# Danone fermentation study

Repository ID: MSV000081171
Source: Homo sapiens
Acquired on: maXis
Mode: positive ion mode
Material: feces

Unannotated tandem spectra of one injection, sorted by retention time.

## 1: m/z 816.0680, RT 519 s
184.891;0.035 | 216.923;0.034 | 226.950;0.048 | 467.312;0.051 | 785.533;0.031 | 787.049;0.042 | 813.085;0.042 | 813.530;0.033 | 813.588;0.046 | 816.065;1.000.

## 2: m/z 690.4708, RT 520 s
158.961;0.901 | 184.887;0.824 | 226.944;0.692 | 352.793;1.000 | 363.929;0.516 | 687.468;0.736 | 687.518;0.747 | 687.557;0.593 | 688.444;0.550 | 688.487;0.934.

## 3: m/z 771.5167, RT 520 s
158.960;0.117 | 226.879;0.107 | 226.950;0.502 | 362.923;0.137 | 430.911;0.111 | 719.497;0.169 | 744.841;0.224 | 745.181;0.494 | 745.509;0.512 | 771.514;1.000.

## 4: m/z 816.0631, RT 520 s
117.090;0.043 | 184.886;0.021 | 226.948;0.041 | 404.743;0.022 | 447.291;0.022 | 813.087;0.078 | 813.518;0.024 | 813.588;0.066 | 814.547;0.087 | 816.064;1.000.

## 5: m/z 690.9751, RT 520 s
184.891;0.104 | 200.127;0.088 | 200.957;0.059 | 226.950;0.209 | 337.107;0.057 | 352.898;0.101 | 645.473;0.062 | 687.428;0.055 | 687.510;0.086 | 690.975;1.000.

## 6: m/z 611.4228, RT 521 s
107.967;0.089 | 200.950;0.265 | 256.219;0.081 | 283.257;0.093 | 337.102;0.097 | 337.874;0.079 | 423.364;0.193 | 608.727;0.114 | 609.901;0.081 | 611.425;1.000.

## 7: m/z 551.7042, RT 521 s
81.029;0.255 | 184.885;0.267 | 213.928;0.210 | 218.923;0.217 | 282.274;0.267 | 298.343;0.598 | 381.297;0.223 | 512.004;0.210 | 536.465;0.210 | 551.709;1.000.

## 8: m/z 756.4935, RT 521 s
87.045;0.034 | 184.885;0.035 | 226.951;0.059 | 284.812;0.036 | 337.102;0.202 | 338.110;0.035 | 733.495;0.058 | 754.014;0.133 | 754.522;0.161 | 756.495;1.000.

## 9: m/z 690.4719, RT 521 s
157.120;0.040 | 206.137;0.043 | 216.923;0.040 | 226.950;0.094 | 488.875;0.056 | 669.456;0.042 | 687.479;0.056 | 688.023;0.087 | 688.497;0.053 | 690.472;1.000.

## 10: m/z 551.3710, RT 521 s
107.966;0.070 | 184.890;0.105 | 194.150;0.063 | 208.947;0.066 | 215.146;0.120 | 252.889;0.066 | 280.855;0.063 | 298.348;0.118 | 549.341;0.081 | 551.373;1.000.

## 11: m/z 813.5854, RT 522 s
90.979;0.383 | 117.089;0.742 | 175.138;0.817 | 226.948;1.000 | 313.195;0.492 | 680.457;0.425 | 768.517;0.383 | 803.561;0.383 | 811.646;0.383 | 813.586;0.975.

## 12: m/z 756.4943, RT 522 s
87.043;0.036 | 158.966;0.022 | 226.950;0.029 | 229.141;0.024 | 337.107;0.091 | 733.484;0.032 | 733.999;0.046 | 754.019;0.155 | 754.511;0.109 | 756.495;1.000.

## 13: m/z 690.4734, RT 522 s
177.118;0.033 | 184.888;0.034 | 216.923;0.025 | 226.952;0.045 | 235.161;0.021 | 488.782;0.022 | 557.773;0.023 | 687.990;0.040 | 688.497;0.031 | 690.474;1.000.

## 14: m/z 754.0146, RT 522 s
87.045;0.478 | 226.950;0.408 | 258.166;0.174 | 337.107;0.719 | 417.250;0.247 | 733.483;0.706 | 734.004;0.261 | 734.517;0.318 | 752.479;0.278 | 754.022;1.000.

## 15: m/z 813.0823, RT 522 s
117.090;0.396 | 184.890;0.401 | 200.952;0.285 | 226.954;0.483 | 331.214;0.333 | 371.238;0.425 | 563.380;0.314 | 809.506;0.280 | 811.553;0.314 | 813.084;1.000.

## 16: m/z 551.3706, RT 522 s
117.091;0.051 | 216.931;0.081 | 267.180;0.068 | 272.980;0.047 | 319.936;0.056 | 337.111;0.054 | 410.266;0.056 | 496.334;0.054 | 549.351;0.056 | 551.370;1.000.

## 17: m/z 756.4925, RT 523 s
87.045;0.056 | 229.140;0.018 | 337.103;0.074 | 704.471;0.017 | 733.498;0.053 | 733.989;0.026 | 734.495;0.017 | 754.019;0.105 | 754.516;0.105 | 756.494;1.000.

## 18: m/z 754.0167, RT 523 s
87.045;0.425 | 258.166;0.275 | 337.104;1.000 | 437.196;0.239 | 704.963;0.239 | 733.493;0.628 | 733.989;0.575 | 734.993;0.318 | 751.519;0.286 | 754.017;0.864.

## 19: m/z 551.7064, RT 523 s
118.094;0.060 | 216.918;0.080 | 226.947;0.091 | 298.348;0.103 | 463.181;0.083 | 486.121;0.065 | 529.056;0.091 | 545.303;0.082 | 549.363;0.076 | 551.708;1.000.

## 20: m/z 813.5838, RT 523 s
158.965;0.279 | 175.131;0.397 | 226.951;0.503 | 255.158;0.274 | 302.206;0.279 | 447.293;0.434 | 795.575;0.247 | 804.561;0.238 | 810.191;0.256 | 813.592;1.000.

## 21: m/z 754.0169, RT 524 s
87.045;0.354 | 200.121;0.109 | 226.949;0.115 | 258.164;0.100 | 337.101;0.351 | 437.195;0.096 | 733.494;0.147 | 733.990;0.262 | 734.496;0.138 | 754.019;1.000.

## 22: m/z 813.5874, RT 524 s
99.082;0.295 | 117.092;0.469 | 175.136;0.341 | 226.951;0.628 | 233.174;0.244 | 271.150;0.391 | 273.186;0.450 | 371.242;0.233 | 621.420;0.213 | 813.585;1.000.

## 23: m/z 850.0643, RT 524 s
80.953;0.123 | 226.950;0.431 | 675.984;0.145 | 745.173;0.155 | 814.544;0.153 | 815.070;0.135 | 815.556;0.750 | 816.065;1.000 | 816.579;0.499 | 817.558;0.143.

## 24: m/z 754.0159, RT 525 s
87.045;0.603 | 337.105;0.397 | 589.352;0.126 | 675.452;0.115 | 704.980;0.134 | 733.495;0.391 | 750.867;0.106 | 751.523;0.165 | 751.579;0.138 | 754.017;1.000.

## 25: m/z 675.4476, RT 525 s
311.851;0.067 | 337.107;0.264 | 365.140;0.432 | 631.404;0.095 | 652.943;0.076 | 672.445;0.070 | 672.505;0.068 | 672.981;0.077 | 673.462;0.091 | 675.453;1.000.

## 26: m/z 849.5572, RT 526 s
90.976;0.108 | 226.952;0.438 | 365.142;0.127 | 815.559;0.734 | 816.066;1.000 | 816.569;0.639 | 817.011;0.127 | 817.069;0.187 | 822.570;0.122 | 847.515;0.141.

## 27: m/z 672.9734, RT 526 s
107.970;0.182 | 184.889;0.197 | 200.955;0.326 | 226.952;0.333 | 669.429;0.742 | 669.939;1.000 | 670.437;0.436 | 670.965;0.436 | 671.425;0.311 | 672.969;0.398.

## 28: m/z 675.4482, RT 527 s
158.964;0.041 | 226.954;0.078 | 235.163;0.039 | 337.105;0.034 | 365.132;0.067 | 404.915;0.041 | 640.412;0.040 | 672.987;0.063 | 673.468;0.071 | 675.452;1.000.

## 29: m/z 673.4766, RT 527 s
90.977;0.232 | 99.080;0.207 | 226.953;0.463 | 337.105;0.315 | 652.450;0.256 | 669.938;1.000 | 670.430;0.778 | 670.947;0.434 | 670.966;0.473 | 673.472;0.877.

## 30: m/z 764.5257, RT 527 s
87.044;0.271 | 90.978;0.211 | 226.953;0.797 | 728.497;0.239 | 744.846;0.429 | 745.187;0.749 | 745.511;0.211 | 761.511;0.243 | 762.524;0.235 | 764.529;1.000.

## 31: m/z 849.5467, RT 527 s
184.888;0.159 | 216.922;0.168 | 226.950;0.337 | 806.562;0.120 | 814.552;0.176 | 815.562;1.000 | 816.064;0.810 | 816.571;0.434 | 822.564;0.139 | 822.899;0.188.

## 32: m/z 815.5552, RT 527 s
117.092;0.013 | 175.131;0.012 | 197.113;0.012 | 302.205;0.013 | 505.333;0.016 | 812.594;0.013 | 813.045;0.015 | 813.089;0.027 | 813.592;0.040 | 815.564;1.000.

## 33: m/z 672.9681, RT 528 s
81.030;0.271 | 135.002;0.291 | 157.123;0.463 | 235.157;0.271 | 652.950;0.335 | 669.436;0.695 | 669.940;0.532 | 670.446;1.000 | 670.953;0.291 | 672.975;0.434.

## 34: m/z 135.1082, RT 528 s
107.060;0.063 | 118.968;0.054 | 121.091;0.218 | 135.104;1.000.

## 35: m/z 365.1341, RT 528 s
90.976;0.077 | 158.962;0.032 | 184.784;0.010 | 184.885;0.026 | 226.951;0.105 | 227.952;0.014 | 228.960;0.033 | 252.873;0.011 | 363.246;0.019 | 365.137;1.000.

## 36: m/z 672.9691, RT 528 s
337.097;0.322 | 640.427;0.200 | 652.456;0.200 | 669.437;0.851 | 669.936;1.000 | 670.448;0.659 | 670.939;0.180 | 670.977;0.196 | 671.437;0.169 | 672.972;0.278.

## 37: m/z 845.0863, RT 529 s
226.951;0.171 | 365.132;0.169 | 815.565;0.223 | 816.066;0.278 | 841.571;0.242 | 841.908;0.214 | 842.251;0.174 | 842.634;0.161 | 843.570;0.265 | 845.083;1.000.

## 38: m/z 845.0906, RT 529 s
226.951;0.189 | 365.140;0.145 | 815.551;0.160 | 822.239;0.136 | 822.567;0.116 | 841.243;0.145 | 841.570;0.256 | 842.100;0.118 | 843.563;0.347 | 845.087;1.000.

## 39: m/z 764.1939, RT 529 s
101.070;0.138 | 226.953;0.496 | 255.157;0.144 | 430.275;0.159 | 744.847;0.266 | 745.178;0.636 | 745.520;0.453 | 761.554;0.177 | 762.530;0.336 | 764.190;1.000.

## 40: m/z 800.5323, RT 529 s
158.965;0.222 | 226.954;0.633 | 320.864;0.192 | 321.868;0.127 | 619.414;0.127 | 745.188;0.175 | 745.507;0.148 | 797.569;0.136 | 798.067;0.142 | 800.541;1.000.

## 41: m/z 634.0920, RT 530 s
158.963;0.814 | 226.951;1.000 | 326.874;0.182 | 362.848;0.173 | 362.926;0.306 | 430.916;0.375 | 631.410;0.173 | 631.463;0.150 | 632.429;0.160 | 634.091;0.589.

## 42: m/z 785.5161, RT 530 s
87.047;0.035 | 226.953;0.039 | 756.492;0.030 | 762.509;0.048 | 763.019;0.035 | 763.518;0.061 | 764.186;0.038 | 783.042;0.093 | 783.540;0.092 | 785.513;1.000.

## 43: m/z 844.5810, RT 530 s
226.952;0.145 | 365.133;0.103 | 822.554;0.066 | 822.918;0.077 | 840.903;0.111 | 841.237;0.144 | 841.572;0.134 | 841.899;0.094 | 842.599;0.109 | 844.583;1.000.

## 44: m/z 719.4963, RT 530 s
184.889;0.050 | 200.116;0.042 | 226.952;0.132 | 320.869;0.061 | 351.743;0.054 | 401.282;0.046 | 516.813;0.043 | 583.984;0.043 | 713.584;0.044 | 719.495;1.000.

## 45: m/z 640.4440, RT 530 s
87.044;0.475 | 90.975;1.000 | 158.963;0.537 | 184.889;0.550 | 226.955;0.513 | 266.999;0.438 | 337.107;0.688 | 637.422;0.787 | 638.414;0.537 | 638.760;0.438.

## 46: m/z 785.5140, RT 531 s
87.042;0.044 | 762.507;0.081 | 763.018;0.059 | 763.850;0.022 | 764.869;0.018 | 782.869;0.014 | 783.038;0.125 | 783.447;0.017 | 783.540;0.128 | 785.516;1.000.

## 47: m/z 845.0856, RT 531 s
226.947;0.081 | 337.109;0.038 | 365.136;0.062 | 841.572;0.064 | 841.914;0.062 | 842.126;0.073 | 842.266;0.056 | 842.601;0.067 | 843.574;0.096 | 845.086;1.000.

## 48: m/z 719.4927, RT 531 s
157.126;0.042 | 218.922;0.039 | 226.952;0.068 | 241.106;0.028 | 378.825;0.042 | 430.911;0.034 | 679.588;0.029 | 698.999;0.032 | 717.509;0.042 | 719.493;1.000.

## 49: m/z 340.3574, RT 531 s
98.068;0.035 | 114.087;0.035 | 128.112;0.036 | 128.951;0.027 | 142.937;0.040 | 185.891;0.034 | 337.101;0.072 | 338.105;0.231 | 338.340;0.041 | 340.359;1.000.

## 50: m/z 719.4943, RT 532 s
87.038;0.030 | 158.965;0.025 | 215.175;0.023 | 216.918;0.022 | 226.952;0.036 | 310.836;0.023 | 695.722;0.022 | 717.003;0.025 | 717.524;0.043 | 719.491;1.000.

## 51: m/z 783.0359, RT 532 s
87.045;0.279 | 226.952;0.231 | 258.167;0.330 | 733.490;0.333 | 762.509;0.791 | 763.019;1.000 | 763.506;0.536 | 779.505;0.418 | 780.524;0.188 | 783.038;0.772.

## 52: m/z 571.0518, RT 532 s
132.990;0.047 | 228.819;0.054 | 283.279;0.056 | 294.930;0.066 | 337.110;0.053 | 414.773;0.047 | 505.336;0.047 | 518.139;0.066 | 533.204;0.058 | 571.052;1.000.

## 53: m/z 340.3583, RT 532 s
80.948;0.037 | 86.063;0.035 | 88.078;0.075 | 163.075;0.035 | 199.120;0.037 | 336.065;0.037 | 338.074;0.058 | 338.108;0.243 | 338.353;0.054 | 340.357;1.000.

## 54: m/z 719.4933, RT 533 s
82.035;0.029 | 157.122;0.035 | 158.966;0.039 | 226.940;0.023 | 233.172;0.032 | 293.204;0.022 | 595.391;0.022 | 717.025;0.074 | 717.511;0.028 | 719.496;1.000.

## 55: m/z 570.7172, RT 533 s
158.964;0.048 | 226.951;0.042 | 256.965;0.027 | 291.219;0.030 | 444.750;0.027 | 545.265;0.033 | 562.228;0.027 | 564.666;0.028 | 567.868;0.031 | 570.721;1.000.

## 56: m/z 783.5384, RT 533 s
87.045;0.455 | 287.183;0.179 | 733.487;0.256 | 739.502;0.228 | 740.024;0.195 | 762.510;1.000 | 763.015;0.624 | 763.515;0.308 | 764.181;0.322 | 783.542;0.645.

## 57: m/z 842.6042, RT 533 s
90.976;0.358 | 117.087;0.426 | 226.951;0.721 | 233.173;0.610 | 362.921;0.316 | 563.376;0.379 | 795.534;0.400 | 822.564;1.000 | 840.259;0.347 | 840.895;0.974.

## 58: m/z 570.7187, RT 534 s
158.963;0.060 | 184.886;0.021 | 200.955;0.019 | 226.963;0.034 | 273.187;0.020 | 336.917;0.018 | 467.326;0.023 | 537.550;0.021 | 566.182;0.017 | 570.720;1.000.

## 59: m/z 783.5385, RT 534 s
87.044;0.482 | 203.127;0.271 | 226.958;0.219 | 762.510;0.907 | 763.006;0.532 | 763.517;0.245 | 763.849;0.271 | 764.192;0.280 | 764.514;0.173 | 783.546;1.000.

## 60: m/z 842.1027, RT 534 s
117.089;0.404 | 226.952;1.000 | 302.706;0.216 | 362.932;0.216 | 498.907;0.227 | 820.548;0.231 | 822.577;0.341 | 839.199;0.212 | 839.578;0.224 | 842.105;0.832.

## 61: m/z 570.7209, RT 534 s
117.091;0.022 | 200.954;0.028 | 226.952;0.023 | 311.317;0.027 | 362.915;0.028 | 538.286;0.020 | 567.575;0.052 | 567.864;0.022 | 568.601;0.025 | 570.718;1.000.

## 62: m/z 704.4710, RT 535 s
90.976;0.054 | 158.966;0.053 | 226.951;0.223 | 294.946;0.062 | 430.914;0.200 | 498.899;0.065 | 701.490;0.099 | 701.994;0.063 | 702.492;0.097 | 704.472;1.000.

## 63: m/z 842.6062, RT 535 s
117.091;0.283 | 158.966;0.198 | 175.133;0.195 | 226.951;0.708 | 362.925;0.234 | 389.248;0.240 | 822.578;0.468 | 840.905;0.465 | 841.057;0.280 | 842.610;1.000.

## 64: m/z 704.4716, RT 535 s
226.950;0.359 | 235.164;0.078 | 365.134;0.078 | 430.907;0.123 | 566.889;0.077 | 681.962;0.064 | 701.989;0.091 | 702.009;0.096 | 702.505;0.090 | 704.471;1.000.

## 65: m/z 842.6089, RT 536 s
117.092;0.243 | 226.950;1.000 | 430.918;0.294 | 505.342;0.301 | 561.369;0.229 | 822.222;0.274 | 822.566;0.329 | 840.900;0.428 | 841.097;0.534 | 842.608;0.979.

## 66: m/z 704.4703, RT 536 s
158.965;0.050 | 206.144;0.025 | 226.951;0.149 | 365.135;0.037 | 430.911;0.074 | 498.897;0.042 | 615.745;0.024 | 701.985;0.069 | 702.490;0.086 | 704.473;1.000.

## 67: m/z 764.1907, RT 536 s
158.964;0.111 | 184.887;0.077 | 226.950;0.158 | 430.924;0.086 | 447.290;0.078 | 496.836;0.070 | 745.168;0.120 | 748.513;0.087 | 762.523;0.167 | 764.187;1.000.

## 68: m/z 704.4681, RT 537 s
158.966;0.082 | 226.952;0.141 | 362.930;0.065 | 365.133;0.061 | 430.912;0.056 | 431.915;0.052 | 681.960;0.051 | 701.994;0.104 | 702.491;0.087 | 704.470;1.000.

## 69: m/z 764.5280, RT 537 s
158.966;0.071 | 226.951;0.135 | 267.183;0.075 | 284.821;0.080 | 337.105;0.084 | 744.847;0.086 | 745.196;0.092 | 762.193;0.128 | 762.515;0.076 | 764.526;1.000.

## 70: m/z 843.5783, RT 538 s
226.952;0.192 | 389.252;0.097 | 447.297;0.107 | 820.553;0.123 | 822.578;0.130 | 840.908;0.218 | 841.229;0.299 | 841.597;0.250 | 841.916;0.247 | 843.579;1.000.

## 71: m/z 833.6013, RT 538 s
215.150;0.297 | 226.950;0.721 | 233.171;0.239 | 273.192;0.182 | 427.308;0.170 | 829.560;0.864 | 830.060;1.000 | 830.556;0.282 | 831.067;0.230 | 831.568;0.173.

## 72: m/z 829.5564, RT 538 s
117.084;0.139 | 158.966;0.212 | 226.949;0.434 | 233.170;0.133 | 352.799;0.176 | 556.759;0.106 | 679.468;0.166 | 826.551;0.118 | 827.572;0.137 | 829.560;1.000.

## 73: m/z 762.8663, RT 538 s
87.043;0.520 | 226.948;1.000 | 352.896;0.550 | 438.296;0.395 | 488.782;0.450 | 498.914;0.380 | 727.469;0.442 | 744.865;0.798 | 745.520;0.775 | 762.874;0.527.

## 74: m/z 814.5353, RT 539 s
87.043;0.025 | 186.125;0.026 | 226.950;0.029 | 763.859;0.029 | 791.530;0.068 | 792.054;0.056 | 810.563;0.022 | 812.062;0.123 | 812.564;0.091 | 814.533;1.000.

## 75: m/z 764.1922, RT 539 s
158.961;0.065 | 226.953;0.238 | 352.809;0.050 | 421.961;0.040 | 467.311;0.043 | 590.063;0.045 | 705.470;0.047 | 745.176;0.046 | 762.538;0.160 | 764.188;1.000.

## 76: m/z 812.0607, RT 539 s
87.045;0.218 | 117.087;0.222 | 200.949;0.246 | 371.249;0.215 | 587.540;0.198 | 762.523;0.249 | 791.531;0.498 | 792.031;0.778 | 808.519;0.256 | 812.057;1.000.

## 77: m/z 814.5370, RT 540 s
87.044;0.054 | 226.946;0.033 | 587.551;0.016 | 763.512;0.017 | 791.533;0.080 | 792.029;0.025 | 792.529;0.027 | 812.053;0.098 | 812.564;0.058 | 814.538;1.000.

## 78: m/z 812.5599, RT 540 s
87.044;0.405 | 200.948;0.224 | 226.951;0.362 | 229.144;0.233 | 763.017;0.196 | 764.849;0.187 | 791.534;0.963 | 792.031;0.531 | 792.537;0.534 | 812.569;1.000.

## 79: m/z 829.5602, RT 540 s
158.960;0.101 | 216.923;0.177 | 218.922;0.101 | 226.950;0.470 | 352.802;0.089 | 362.926;0.091 | 679.477;0.118 | 827.551;0.179 | 827.892;0.095 | 829.564;1.000.

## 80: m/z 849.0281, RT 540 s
808.004;0.041 | 814.534;0.164 | 815.036;0.125 | 815.540;0.071 | 816.042;0.065 | 844.582;0.344 | 845.082;1.000 | 845.586;0.571 | 846.087;0.346 | 846.582;0.139.

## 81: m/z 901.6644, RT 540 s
158.967;0.128 | 226.948;0.298 | 362.923;0.103 | 430.912;0.184 | 587.549;1.000 | 588.551;0.372 | 814.533;0.146 | 815.047;0.209 | 815.546;0.219 | 899.657;0.101.

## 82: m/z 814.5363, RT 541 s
87.045;0.037 | 226.948;0.014 | 763.513;0.013 | 764.187;0.014 | 791.533;0.052 | 792.039;0.043 | 792.536;0.015 | 812.066;0.096 | 812.558;0.111 | 814.536;1.000.

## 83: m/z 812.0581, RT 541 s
87.045;0.612 | 226.951;0.167 | 762.513;0.184 | 763.494;0.186 | 764.524;0.191 | 768.517;0.208 | 791.534;1.000 | 792.034;0.975 | 792.537;0.345 | 812.058;0.546.

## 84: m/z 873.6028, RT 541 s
115.075;0.043 | 158.960;0.042 | 226.951;0.185 | 786.009;0.052 | 844.513;0.046 | 844.583;0.057 | 845.067;0.062 | 871.118;0.049 | 871.641;0.062 | 873.600;1.000.

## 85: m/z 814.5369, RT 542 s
81.030;0.010 | 87.044;0.038 | 762.514;0.015 | 763.023;0.012 | 791.534;0.041 | 792.037;0.038 | 792.539;0.017 | 812.062;0.097 | 812.562;0.086 | 814.538;1.000.

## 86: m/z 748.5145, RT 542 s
203.030;0.068 | 226.947;0.079 | 690.721;0.073 | 725.507;0.146 | 744.850;0.407 | 744.959;0.083 | 745.184;0.425 | 745.514;0.707 | 745.846;0.264 | 748.512;1.000.

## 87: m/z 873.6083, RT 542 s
101.097;0.033 | 158.961;0.052 | 226.948;0.223 | 252.877;0.038 | 430.914;0.040 | 844.589;0.059 | 845.087;0.066 | 870.603;0.047 | 871.608;0.051 | 873.603;1.000.

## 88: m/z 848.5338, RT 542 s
226.952;0.099 | 814.539;0.477 | 815.039;0.248 | 815.544;0.261 | 822.571;0.078 | 844.585;0.810 | 845.086;1.000 | 845.586;0.695 | 846.091;0.258 | 846.589;0.102.

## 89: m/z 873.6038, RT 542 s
158.962;0.029 | 226.956;0.082 | 336.922;0.026 | 430.918;0.050 | 566.883;0.029 | 844.596;0.026 | 845.603;0.025 | 871.128;0.039 | 871.620;0.088 | 873.606;1.000.

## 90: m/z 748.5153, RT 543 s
158.962;0.047 | 184.884;0.054 | 226.949;0.063 | 744.496;0.033 | 744.850;0.203 | 745.178;0.228 | 745.515;0.192 | 745.852;0.130 | 746.547;0.051 | 748.512;1.000.

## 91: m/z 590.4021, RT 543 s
587.549;1.000 | 588.553;0.487 | 590.399;0.253.

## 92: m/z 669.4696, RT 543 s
90.976;0.152 | 158.964;0.317 | 226.951;0.487 | 337.110;0.093 | 362.927;0.238 | 666.197;0.358 | 666.460;0.135 | 666.995;0.113 | 667.475;0.103 | 669.470;1.000.

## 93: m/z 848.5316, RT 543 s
814.530;0.346 | 815.036;0.448 | 815.537;0.444 | 816.044;0.149 | 822.227;0.100 | 844.041;0.112 | 844.582;0.877 | 845.083;1.000 | 845.587;0.841 | 846.086;0.240.

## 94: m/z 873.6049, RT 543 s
158.963;0.032 | 175.134;0.018 | 186.124;0.014 | 226.953;0.063 | 430.918;0.042 | 498.898;0.027 | 845.102;0.015 | 871.122;0.064 | 871.624;0.067 | 873.603;1.000.

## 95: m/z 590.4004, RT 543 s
184.889;0.042 | 587.547;1.000 | 588.551;0.447 | 590.402;0.296.

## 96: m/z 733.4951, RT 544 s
158.965;0.163 | 184.887;0.117 | 226.950;0.566 | 227.959;0.095 | 430.915;0.183 | 689.447;0.095 | 698.460;0.115 | 710.484;0.158 | 731.508;0.094 | 733.492;1.000.

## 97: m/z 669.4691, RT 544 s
158.963;0.221 | 226.949;0.249 | 337.111;0.119 | 362.928;0.234 | 665.970;0.189 | 666.207;0.249 | 666.461;0.297 | 666.950;0.130 | 667.459;0.190 | 669.463;1.000.

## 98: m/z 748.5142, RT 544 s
117.092;0.031 | 226.952;0.060 | 432.327;0.038 | 744.845;0.072 | 745.175;0.165 | 745.523;0.093 | 745.846;0.069 | 746.034;0.103 | 746.536;0.067 | 748.515;1.000.

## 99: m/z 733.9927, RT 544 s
158.960;0.070 | 226.951;0.350 | 430.908;0.182 | 689.459;0.077 | 698.450;0.085 | 710.979;0.091 | 731.011;0.113 | 731.484;0.080 | 731.530;0.082 | 733.996;1.000.

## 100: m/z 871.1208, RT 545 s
117.091;0.240 | 158.964;0.271 | 175.132;0.133 | 226.951;1.000 | 362.929;0.146 | 430.913;0.172 | 566.882;0.138 | 862.624;0.133 | 867.561;0.195 | 871.126;0.701.
